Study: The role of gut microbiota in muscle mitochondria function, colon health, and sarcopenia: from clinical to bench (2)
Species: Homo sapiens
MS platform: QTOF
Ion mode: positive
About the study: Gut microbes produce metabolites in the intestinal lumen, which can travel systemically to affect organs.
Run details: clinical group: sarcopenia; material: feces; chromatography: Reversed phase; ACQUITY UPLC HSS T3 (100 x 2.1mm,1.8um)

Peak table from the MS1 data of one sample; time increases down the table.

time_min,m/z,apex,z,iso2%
3.62,342.2,4.6e2,-,-
3.62,141.0,4.4e2,-,-
3.62,295.1,4.4e2,-,-
3.62,364.2,3.0e2,-,-
3.63,360.2,4.2e2,-,-
3.63,357.1,3.0e2,-,-
3.63,130.2,2.8e2,-,-
3.64,271.2,8.7e2,-,-
3.64,335.2,5.8e2,-,-
3.64,263.1,3.3e2,-,-
3.64,149.1,2.5e2,-,-
3.65,182.1,1.2e3,-,-
3.65,279.1,7.1e2,-,-
3.65,241.1,5.9e2,-,-
3.65,304.2,4.3e2,-,-
3.65,110.1,1.4e3,-,-
3.65,81.1,4.8e2,-,-
3.65,320.2,4.2e2,-,-
3.65,136.1,4.2e2,-,-
3.65,193.1,3.4e2,-,-
3.65,125.1,3.2e2,-,-
3.65,100.1,2.9e2,-,-
3.66,182.1,2.1e3,-,-
3.66,164.1,1.4e3,-,-
3.66,281.1,8.5e2,-,-
3.66,283.1,4.3e2,-,-
3.66,85.1,4.1e2,-,-
3.66,93.1,3.7e2,-,-
3.66,314.2,3.6e2,-,-
3.66,71.0,3.2e2,-,-
3.67,345.1,1.5e3,-,-
3.67,323.2,1.4e3,-,-
3.67,140.1,7.2e2,-,-
3.67,241.1,5.9e2,-,-
3.67,82.1,4.5e2,-,-
3.67,80.1,3.7e2,-,-
3.68,268.1,8.6e2,-,-
3.68,254.1,7.9e2,-,-
3.68,379.2,2.8e2,-,-
3.69,669.3,1.5e3,1,17
3.69,295.1,4.8e2,-,-
3.69,327.2,3.3e2,-,-
3.70,265.1,1.5e3,-,-
3.70,229.2,1.3e3,-,-
3.70,211.1,1.0e3,-,-
3.70,81.1,6.4e2,-,-
3.70,308.2,5.5e2,-,-
3.70,316.2,4.5e2,-,-
3.70,344.2,3.5e2,-,-
3.70,374.2,3.4e2,-,-
3.70,336.2,3.3e2,-,-
3.70,181.1,7.5e2,-,-
3.70,207.1,5.7e2,-,-
3.70,179.1,5.4e2,-,-
3.70,352.1,4.8e2,-,-
3.70,510.3,3.7e2,-,-
3.70,199.1,3.6e2,-,-
3.70,444.2,3.2e2,-,-
3.70,240.2,3.1e2,-,-
3.71,126.1,1.6e3,-,-
3.71,208.1,9.5e2,-,-
3.71,373.2,8.1e2,-,-
3.71,83.1,5.1e2,-,-
3.71,97.1,3.8e2,-,-
3.71,224.1,3.7e2,-,-
3.71,133.1,2.4e2,-,-
3.72,604.4,4.8e2,-,-
3.72,297.1,4.1e2,-,-
3.72,416.2,3.0e2,-,-
3.73,629.3,1.8e3,1,-
3.73,253.1,6.5e2,-,-
3.73,353.2,6.4e2,-,-
3.74,98.1,1.3e3,-,-
3.74,127.1,9.0e2,-,-
3.74,196.1,6.7e2,-,-
3.74,293.1,5.9e2,-,-
3.74,112.1,4.4e2,-,-
3.74,324.2,2.8e2,-,-
3.75,357.1,4.4e2,-,-
3.75,270.2,4.1e2,-,-
3.75,130.1,3.5e2,-,-
3.75,235.2,2.0e3,-,-
3.75,337.2,9.6e2,-,-
3.75,225.1,5.8e2,-,-
3.75,283.2,5.8e2,-,-
3.75,625.3,3.8e2,-,-
3.75,353.2,3.7e2,-,-
3.75,183.1,3.5e2,-,-
3.75,100.1,3.2e2,-,-
3.75,155.1,3.1e2,-,-
3.76,505.2,1.1e3,-,-
3.76,295.2,6.4e2,-,-
3.76,155.1,4.9e2,-,-
3.76,265.1,4.3e2,-,-
3.76,123.1,3.7e2,-,-
3.76,321.2,2.9e2,-,-
3.77,223.1,8.5e2,-,-
3.77,213.0,7.4e2,-,-
3.77,309.1,3.8e2,-,-
3.77,111.1,3.5e2,-,-
